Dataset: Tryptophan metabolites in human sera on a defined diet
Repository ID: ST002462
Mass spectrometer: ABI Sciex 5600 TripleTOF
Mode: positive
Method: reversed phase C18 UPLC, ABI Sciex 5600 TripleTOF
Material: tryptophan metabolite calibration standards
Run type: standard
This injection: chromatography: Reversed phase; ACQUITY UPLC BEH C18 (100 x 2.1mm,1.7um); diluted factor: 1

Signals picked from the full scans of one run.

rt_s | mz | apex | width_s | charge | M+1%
304 | 190.131 | 6.0e1 | 23 | - | -
304 | 105.944 | 5.7e1 | 16 | - | -
306 | 180.085 | 6.6e1 | 16 | - | -
308 | 160.977 | 1.5e2 | 97 | - | -
308 | 191.958 | 1.5e2 | 25 | - | -
308 | 259.921 | 1.4e2 | 41 | - | -
308 | 143.096 | 9.5e1 | 55 | - | -
308 | 134.084 | 7.4e1 | 14 | - | -
308 | 172.154 | 6.6e1 | 25 | - | -
308 | 174.131 | 6.6e1 | 23 | - | -
308 | 129.967 | 6.2e1 | 30 | - | -
308 | 95.057 | 5.8e1 | 51 | - | -
308 | 79.005 | 5.3e1 | 14 | - | -
308 | 185.986 | 5.1e1 | 16 | - | -
311 | 137.074 | 9.4e1 | 23 | - | -
311 | 170.113 | 7.8e1 | 46 | - | -
311 | 161.112 | 4.0e1 | 14 | - | -
313 | 171.098 | 1.5e2 | 37 | - | -
313 | 197.983 | 1.2e2 | 14 | - | -
313 | 223.934 | 1.1e2 | 41 | - | -
313 | 195.971 | 1.1e2 | 16 | - | -
313 | 286.956 | 1.1e2 | 9 | - | -
313 | 281.085 | 1.1e2 | 18 | - | -
313 | 221.180 | 1.1e2 | 41 | - | -
313 | 230.918 | 9.9e1 | 16 | - | -
313 | 247.923 | 8.6e1 | 21 | - | -
313 | 158.135 | 6.9e1 | 71 | - | -
313 | 147.058 | 4.5e1 | 23 | - | -
315 | 358.249 | 1.5e2 | 18 | - | -
315 | 234.891 | 1.0e2 | 34 | - | -
315 | 156.120 | 8.6e1 | 34 | - | -
315 | 144.999 | 8.3e1 | 51 | - | -
315 | 372.149 | 8.1e1 | 23 | - | -
315 | 174.099 | 6.8e1 | 25 | - | -
315 | 163.129 | 6.6e1 | 30 | - | -
315 | 183.098 | 6.5e1 | 14 | - | -
315 | 465.510 | 6.5e1 | 16 | - | -
315 | 150.042 | 6.4e1 | 41 | - | -
315 | 327.118 | 6.4e1 | 16 | - | -
315 | 170.137 | 6.0e1 | 14 | - | -
315 | 133.962 | 5.8e1 | 41 | - | -
315 | 108.056 | 5.1e1 | 23 | - | -
315 | 96.667 | 4.5e1 | 23 | - | -
318 | 172.013 | 1.4e2 | 30 | - | -
318 | 213.147 | 1.3e2 | 14 | - | -
318 | 171.165 | 1.0e2 | 23 | - | -
318 | 268.137 | 9.7e1 | 16 | - | -
320 | 137.111 | 6.4e1 | 25 | - | -
322 | 241.914 | 1.8e2 | 14 | - | -
322 | 261.162 | 1.6e2 | 14 | - | -
322 | 140.977 | 1.6e2 | 28 | - | -
322 | 193.937 | 1.2e2 | 16 | - | -
322 | 373.148 | 1.2e2 | 30 | - | -
322 | 98.069 | 1.2e2 | 14 | - | -
322 | 210.958 | 1.2e2 | 18 | - | -
322 | 336.170 | 1.1e2 | 16 | - | -
322 | 271.293 | 1.1e2 | 12 | - | -
322 | 123.129 | 1.0e2 | 25 | - | -
322 | 179.003 | 9.9e1 | 18 | - | -
322 | 179.127 | 9.8e1 | 64 | - | -
322 | 255.265 | 9.0e1 | 30 | - | -
322 | 239.265 | 9.0e1 | 28 | - | -
322 | 153.144 | 8.7e1 | 28 | - | -
322 | 156.907 | 7.6e1 | 23 | - | -
322 | 237.898 | 6.4e1 | 41 | - | -
322 | 77.947 | 6.0e1 | 46 | - | -
327 | 169.106 | 1.4e2 | 18 | - | -
327 | 355.117 | 1.3e2 | 32 | - | -
327 | 295.155 | 1.2e2 | 14 | - | -
327 | 219.923 | 8.5e1 | 62 | - | -
329 | 157.113 | 5.4e1 | 21 | - | -
331 | 371.366 | 1.6e2 | 25 | - | -
331 | 200.096 | 1.3e2 | 7 | - | -
331 | 146.948 | 1.3e2 | 64 | - | -
331 | 465.506 | 1.0e2 | 16 | - | -
331 | 121.039 | 9.7e1 | 67 | - | -
331 | 230.128 | 8.3e1 | 23 | - | -
331 | 135.131 | 7.5e1 | 21 | - | -
331 | 139.090 | 7.2e1 | 23 | - | -
331 | 53.942 | 6.2e1 | 57 | - | -
334 | 209.962 | 1.2e2 | 9 | - | -
334 | 84.952 | 1.2e2 | 37 | - | -
334 | 211.131 | 9.6e1 | 39 | - | -
334 | 172.117 | 8.9e1 | 25 | - | -
334 | 181.105 | 8.8e1 | 9 | - | -
334 | 191.955 | 8.5e1 | 14 | - | -
334 | 276.940 | 7.6e1 | 32 | - | -
334 | 202.130 | 6.1e1 | 51 | - | -
334 | 173.979 | 5.2e1 | 32 | - | -
338 | 186.006 | 1.4e2 | 60 | - | -
338 | 114.067 | 1.0e2 | 14 | - | -
338 | 207.971 | 9.8e1 | 39 | - | -
338 | 197.147 | 9.5e1 | 21 | - | -
338 | 132.016 | 5.1e1 | 28 | - | -
338 | 172.152 | 4.7e1 | 16 | - | -
341 | 153.072 | 2.3e2 | 34 | - | -
341 | 85.948 | 2.2e2 | 16 | - | -
341 | 305.197 | 2.1e2 | 21 | - | -
341 | 172.010 | 1.6e2 | 16 | - | -
341 | 270.313 | 1.4e2 | 37 | - | -
341 | 147.078 | 1.3e2 | 14 | - | -
341 | 174.001 | 1.2e2 | 21 | - | -
341 | 207.159 | 1.1e2 | 11 | - | -
341 | 158.095 | 8.3e1 | 16 | - | -
341 | 105.080 | 8.1e1 | 51 | - | -
341 | 183.095 | 7.1e1 | 16 | - | -
341 | 113.070 | 7.0e1 | 23 | - | -
343 | 108.055 | 6.7e1 | 16 | - | -
345 | 109.085 | 6.9e1 | 25 | - | -
345 | 115.087 | 6.0e1 | 28 | - | -
345 | 168.120 | 5.9e1 | 14 | - | -
347 | 99.089 | 5.2e1 | 28 | - | -
347 | 91.019 | 4.6e1 | 30 | - | -
350 | 187.080 | 2.0e2 | 32 | - | -
350 | 140.002 | 1.9e2 | 21 | - | -
350 | 133.943 | 1.9e2 | 21 | - | -
350 | 171.098 | 1.7e2 | 11 | - | -
350 | 176.992 | 1.6e2 | 23 | - | -
350 | 135.058 | 1.6e2 | 41 | - | -
350 | 155.099 | 1.5e2 | 44 | - | -
350 | 355.156 | 1.3e2 | 32 | - | -
350 | 91.512 | 1.3e2 | 23 | - | -
350 | 191.091 | 1.1e2 | 30 | - | -
350 | 120.092 | 1.1e2 | 16 | - | -
350 | 278.939 | 1.0e2 | 30 | - | -
350 | 234.892 | 9.5e1 | 9 | - | -
350 | 197.935 | 9.4e1 | 41 | - | -
350 | 125.109 | 8.0e1 | 25 | - | -
350 | 112.086 | 7.5e1 | 39 | - | -
350 | 283.211 | 6.0e1 | 14 | - | -
350 | 336.172 | 5.7e1 | 9 | - | -
352 | 85.002 | 1.3e2 | 21 | - | -
352 | 56.053 | 1.2e2 | 32 | - | -
352 | 141.996 | 8.8e1 | 32 | - | -
352 | 167.126 | 8.3e1 | 14 | - | -
352 | 271.297 | 7.5e1 | 21 | - | -
352 | 235.124 | 7.0e1 | 18 | - | -
352 | 74.065 | 6.0e1 | 48 | - | -
352 | 247.921 | 5.9e1 | 18 | - | -
352 | 89.068 | 5.9e1 | 11 | - | -
352 | 71.054 | 4.7e1 | 23 | - | -
352 | 235.232 | 3.9e1 | 18 | - | -
354 | 182.983 | 2.1e2 | 16 | - | -
354 | 193.939 | 1.6e2 | 28 | - | -
354 | 372.151 | 1.3e2 | 34 | - | -
354 | 155.987 | 1.3e2 | 120 | - | -
354 | 116.938 | 1.3e2 | 48 | - | -
354 | 132.115 | 1.2e2 | 41 | - | -
354 | 131.132 | 1.1e2 | 14 | - | -
354 | 245.885 | 1.1e2 | 39 | - | -
354 | 195.124 | 1.0e2 | 16 | - | -
354 | 183.123 | 9.2e1 | 21 | - | -
354 | 171.168 | 7.1e1 | 46 | - | -
354 | 216.150 | 6.6e1 | 14 | - | -
357 | 70.997 | 1.9e2 | 44 | - | -
357 | 64.002 | 1.3e2 | 23 | - | -
357 | 213.947 | 1.0e2 | 21 | - | -
357 | 134.085 | 9.1e1 | 37 | - | -
357 | 188.076 | 8.9e1 | 14 | - | -
357 | 79.006 | 8.2e1 | 37 | - | -
357 | 209.144 | 7.1e1 | 18 | - | -
357 | 179.007 | 4.5e1 | 21 | - | -
357 | 70.070 | 4.0e1 | 16 | - | -
359 | 239.119 | 2.3e2 | 48 | - | -
359 | 102.023 | 2.2e2 | 11 | - | -
359 | 135.940 | 1.9e2 | 11 | - | -
359 | 210.966 | 1.6e2 | 30 | - | -
359 | 108.971 | 1.5e2 | 16 | - | -
359 | 139.053 | 1.5e2 | 23 | - | -
359 | 169.109 | 1.4e2 | 25 | - | -
359 | 147.058 | 1.3e2 | 16 | - | -
359 | 259.923 | 1.3e2 | 21 | - | -
359 | 194.103 | 1.2e2 | 23 | - | -
359 | 223.932 | 1.0e2 | 23 | - | -
359 | 109.038 | 1.0e2 | 14 | - | -
359 | 95.979 | 8.1e1 | 32 | - | -
359 | 88.083 | 7.8e1 | 23 | - | -
359 | 168.085 | 7.2e1 | 14 | - | -
359 | 293.895 | 7.1e1 | 18 | - | -
359 | 85.035 | 5.8e1 | 30 | - | -
359 | 121.077 | 4.6e1 | 21 | - | -
359 | 255.262 | 4.4e1 | 16 | - | -
361 | 115.952 | 2.0e2 | 18 | - | -
361 | 181.952 | 1.6e2 | 67 | - | -
361 | 96.053 | 1.1e2 | 28 | - | -
361 | 172.153 | 7.6e1 | 21 | - | -
361 | 191.128 | 7.3e1 | 34 | - | -
361 | 56.015 | 6.0e1 | 23 | - | -
364 | 137.076 | 2.5e2 | 21 | - | -
364 | 206.044 | 2.3e2 | 16 | - | -
364 | 155.019 | 2.3e2 | 25 | - | -
364 | 223.935 | 2.3e2 | 14 | - | -
364 | 128.083 | 2.2e2 | 18 | - | -
364 | 130.099 | 2.1e2 | 14 | - | -
364 | 61.012 | 2.0e2 | 41 | - | -
364 | 83.946 | 1.9e2 | 21 | - | -
364 | 75.951 | 1.8e2 | 37 | - | -
364 | 145.049 | 1.7e2 | 25 | - | -
364 | 102.100 | 1.7e2 | 25 | - | -
364 | 223.091 | 1.6e2 | 21 | - | -
364 | 123.092 | 1.4e2 | 14 | - | -
364 | 148.951 | 1.4e2 | 51 | - | -
364 | 143.049 | 1.4e2 | 30 | - | -
364 | 86.067 | 1.3e2 | 41 | - | -
364 | 177.116 | 6.2e1 | 23 | - | -
364 | 105.944 | 4.8e1 | 46 | - | -
368 | 199.193 | 6.5e1 | 48 | - | -
370 | 141.103 | 6.6e1 | 18 | - | -
373 | 187.083 | 1.2e2 | 34 | - | -
373 | 185.111 | 1.1e2 | 23 | - | -
373 | 336.169 | 5.7e1 | 16 | - | -
375 | 193.143 | 2.4e2 | 25 | - | -
375 | 126.071 | 2.1e2 | 9 | - | -
375 | 204.068 | 1.9e2 | 18 | - | -
375 | 215.152 | 1.9e2 | 14 | - | -
375 | 165.079 | 1.7e2 | 21 | - | -
375 | 172.012 | 1.7e2 | 34 | - | -
375 | 141.084 | 1.7e2 | 14 | - | -
375 | 158.019 | 1.6e2 | 25 | - | -
375 | 221.179 | 1.5e2 | 16 | - | -
375 | 109.075 | 1.5e2 | 28 | - | -
375 | 269.169 | 1.5e2 | 23 | - | -
375 | 188.033 | 1.2e2 | 11 | - | -
375 | 177.073 | 1.1e2 | 16 | - | -
375 | 133.113 | 1.0e2 | 7 | - | -
375 | 305.194 | 9.7e1 | 11 | - | -
375 | 184.981 | 9.3e1 | 18 | - | -
375 | 160.113 | 9.2e1 | 57 | - | -
375 | 174.052 | 8.6e1 | 14 | - | -
375 | 139.977 | 7.0e1 | 9 | - | -
375 | 189.147 | 7.0e1 | 14 | - | -
375 | 185.947 | 7.0e1 | 30 | - | -
375 | 100.121 | 5.9e1 | 30 | - | -
375 | 87.931 | 5.6e1 | 28 | - | -
377 | 218.892 | 2.3e2 | 46 | - | -
377 | 138.001 | 2.2e2 | 11 | - | -
377 | 70.997 | 1.9e2 | 11 | - | -
377 | 102.963 | 1.9e2 | 34 | - | -
377 | 203.077 | 1.7e2 | 34 | - | -
377 | 100.084 | 1.6e2 | 16 | - | -
377 | 196.935 | 8.4e1 | 39 | - | -
377 | 207.124 | 8.3e1 | 21 | - | -
380 | 235.198 | 2.4e2 | 32 | - | -
380 | 151.127 | 2.3e2 | 14 | - | -
380 | 111.090 | 2.2e2 | 12 | - | -
380 | 127.973 | 2.1e2 | 14 | - | -
380 | 107.094 | 2.1e2 | 12 | - | -
380 | 135.938 | 2.0e2 | 14 | - | -
380 | 123.111 | 1.9e2 | 14 | - | -
380 | 119.098 | 1.9e2 | 14 | - | -
380 | 115.097 | 1.7e2 | 21 | - | -
380 | 244.000 | 1.6e2 | 14 | - | -
380 | 150.142 | 1.6e2 | 9 | - | -
380 | 142.101 | 1.6e2 | 9 | - | -
380 | 137.111 | 1.5e2 | 7 | - | -
380 | 91.513 | 1.5e2 | 11 | - | -
380 | 172.881 | 1.4e2 | 18 | - | -
380 | 271.297 | 1.3e2 | 14 | - | -
380 | 96.669 | 1.3e2 | 14 | - | -
380 | 253.940 | 1.3e2 | 16 | - | -
380 | 218.135 | 1.2e2 | 21 | - | -
380 | 118.976 | 1.2e2 | 30 | - | -
380 | 155.123 | 9.9e1 | 16 | - | -
380 | 87.050 | 9.9e1 | 28 | - | -
380 | 197.115 | 8.1e1 | 18 | - | -
382 | 139.091 | 8.0e1 | 16 | - | -
384 | 231.084 | 6.3e1 | 18 | - | -
384 | 170.136 | 5.7e1 | 16 | - | -
384 | 125.107 | 5.2e1 | 16 | - | -
384 | 161.114 | 5.1e1 | 28 | - | -
389 | 383.346 | 2.2e2 | 18 | - | -
389 | 371.362 | 2.1e2 | 41 | - | -
389 | 261.161 | 1.8e2 | 11 | - | -
389 | 245.886 | 1.7e2 | 14 | - | -
389 | 207.971 | 1.5e2 | 11 | - | -
389 | 201.032 | 1.5e2 | 23 | - | -
389 | 234.887 | 1.4e2 | 9 | - | -
389 | 137.978 | 1.4e2 | 11 | - | -
389 | 253.984 | 1.4e2 | 34 | - | -
389 | 113.045 | 1.4e2 | 41 | - | -
389 | 218.954 | 1.3e2 | 57 | - | -
389 | 186.131 | 1.2e2 | 12 | - | -
389 | 84.952 | 1.2e2 | 16 | - | -
389 | 133.042 | 1.2e2 | 9 | - | -
389 | 156.119 | 1.2e2 | 39 | - | -
389 | 279.192 | 1.2e2 | 18 | - | -
389 | 201.911 | 1.2e2 | 28 | - | -
389 | 209.103 | 1.1e2 | 18 | - | -
389 | 210.963 | 8.9e1 | 18 | - | -
389 | 213.146 | 8.6e1 | 16 | - | -
389 | 104.964 | 7.4e1 | 74 | - | -
389 | 157.141 | 7.2e1 | 23 | - | -
389 | 158.101 | 6.7e1 | 14 | - | -
389 | 56.015 | 5.5e1 | 28 | - | -
391 | 134.084 | 1.3e2 | 18 | - | -
391 | 81.023 | 5.0e1 | 18 | - | -
391 | 174.131 | 4.3e1 | 30 | - | -
391 | 105.079 | 4.1e1 | 16 | - | -
393 | 93.078 | 1.4e2 | 11 | - | -
393 | 129.081 | 1.2e2 | 18 | - | -
393 | 158.135 | 1.1e2 | 23 | - | -
393 | 209.967 | 1.0e2 | 23 | - | -
393 | 192.968 | 9.3e1 | 18 | - | -
393 | 197.935 | 8.8e1 | 25 | - | -
393 | 217.029 | 7.1e1 | 18 | - | -
393 | 76.939 | 4.2e1 | 16 | - | -
396 | 141.083 | 7.1e1 | 34 | - | -
396 | 122.071 | 5.6e1 | 23 | - | -
396 | 91.020 | 4.7e1 | 18 | - | -
398 | 88.084 | 8.4e1 | 18 | - | -
398 | 108.053 | 5.4e1 | 30 | - | -
403 | 235.194 | 1.6e2 | 23 | - | -
403 | 176.994 | 1.4e2 | 11 | - | -
403 | 163.130 | 1.4e2 | 57 | - | -
403 | 253.211 | 1.4e2 | 28 | - | -
403 | 268.137 | 1.4e2 | 23 | - | -
403 | 154.104 | 1.4e2 | 51 | - | -
403 | 229.244 | 1.3e2 | 18 | - | -
403 | 184.980 | 1.2e2 | 44 | - | -
403 | 225.938 | 1.1e2 | 46 | - | -
403 | 112.086 | 1.1e2 | 71 | - | -
403 | 251.156 | 1.1e2 | 14 | - | -
403 | 247.921 | 9.6e1 | 28 | - | -
403 | 188.035 | 8.3e1 | 34 | - | -
403 | 245.105 | 4.9e1 | 18 | - | -
405 | 140.083 | 2.3e2 | 41 | - | -
405 | 194.141 | 1.6e2 | 51 | - | -
405 | 157.102 | 8.7e1 | 18 | - | -
407 | 383.345 | 2.5e2 | 16 | - | -
407 | 193.106 | 2.4e2 | 16 | - | -
407 | 128.081 | 2.4e2 | 14 | - | -
407 | 116.981 | 2.3e2 | 44 | - | -
407 | 206.047 | 2.3e2 | 21 | - | -
407 | 234.119 | 2.2e2 | 44 | - | -
407 | 220.137 | 2.2e2 | 48 | - | -
407 | 129.083 | 2.1e2 | 14 | - | -
407 | 185.005 | 2.1e2 | 14 | - | -
407 | 160.980 | 2.1e2 | 25 | - | -
407 | 214.921 | 2.1e2 | 44 | - | -
407 | 351.349 | 2.1e2 | 11 | - | -
407 | 215.996 | 2.0e2 | 11 | - | -
407 | 270.313 | 1.8e2 | 21 | - | -
407 | 95.093 | 1.7e2 | 28 | - | -
407 | 151.937 | 1.7e2 | 23 | - | -
407 | 94.073 | 1.6e2 | 44 | - | -
407 | 237.199 | 1.6e2 | 14 | - | -
407 | 151.092 | 1.5e2 | 16 | - | -
407 | 148.949 | 1.5e2 | 51 | - | -
407 | 372.150 | 1.5e2 | 30 | - | -
407 | 96.053 | 1.4e2 | 12 | - | -
407 | 135.094 | 1.3e2 | 48 | - | -
407 | 142.100 | 1.3e2 | 14 | - | -
407 | 144.080 | 1.3e2 | 34 | - | -
407 | 140.979 | 1.2e2 | 30 | - | -
407 | 93.078 | 1.2e2 | 11 | - | -
407 | 143.097 | 1.2e2 | 37 | - | -
407 | 141.997 | 1.2e2 | 55 | - | -
407 | 170.099 | 1.2e2 | 46 | - | -
407 | 118.974 | 1.1e2 | 44 | - | -
407 | 137.108 | 9.2e1 | 21 | - | -
407 | 113.070 | 9.1e1 | 34 | - | -
407 | 223.197 | 8.9e1 | 18 | - | -
407 | 100.121 | 8.4e1 | 32 | - | -
407 | 83.056 | 8.2e1 | 46 | - | -
407 | 200.097 | 7.4e1 | 14 | - | -
407 | 105.964 | 7.0e1 | 23 | - | -
407 | 122.093 | 6.9e1 | 37 | - | -
410 | 271.185 | 1.4e2 | 14 | - | -
410 | 203.995 | 4.5e1 | 18 | - | -
414 | 68.998 | 9.8e1 | 41 | - | -
414 | 129.964 | 9.1e1 | 28 | - | -
416 | 191.956 | 2.1e2 | 23 | - | -
416 | 243.151 | 2.1e2 | 14 | - | -
416 | 336.173 | 1.3e2 | 18 | - | -
416 | 157.100 | 1.3e2 | 37 | - | -
416 | 182.101 | 1.2e2 | 18 | - | -
416 | 169.141 | 1.1e2 | 21 | - | -
416 | 175.132 | 9.4e1 | 25 | - | -
416 | 171.164 | 9.3e1 | 12 | - | -
416 | 134.083 | 9.3e1 | 14 | - | -
416 | 172.881 | 8.7e1 | 18 | - | -
416 | 230.916 | 8.1e1 | 14 | - | -
416 | 122.072 | 5.4e1 | 51 | - | -
419 | 275.923 | 2.4e2 | 30 | - | -
419 | 87.951 | 2.1e2 | 69 | - | -
419 | 86.948 | 8.3e1 | 18 | - | -
419 | 138.069 | 7.8e1 | 37 | - | -
419 | 53.943 | 5.8e1 | 55 | - | -
421 | 110.071 | 2.3e2 | 14 | - | -
421 | 235.019 | 2.2e2 | 16 | - | -
421 | 145.970 | 2.1e2 | 48 | - | -
421 | 181.108 | 2.1e2 | 23 | - | -
421 | 158.019 | 2.1e2 | 9 | - | -
421 | 220.208 | 2.0e2 | 14 | - | -
421 | 115.098 | 2.0e2 | 14 | - | -
421 | 111.054 | 2.0e2 | 14 | - | -
421 | 196.907 | 1.9e2 | 16 | - | -
421 | 147.129 | 1.9e2 | 18 | - | -
421 | 235.197 | 1.8e2 | 44 | - | -
421 | 123.127 | 1.7e2 | 21 | - | -
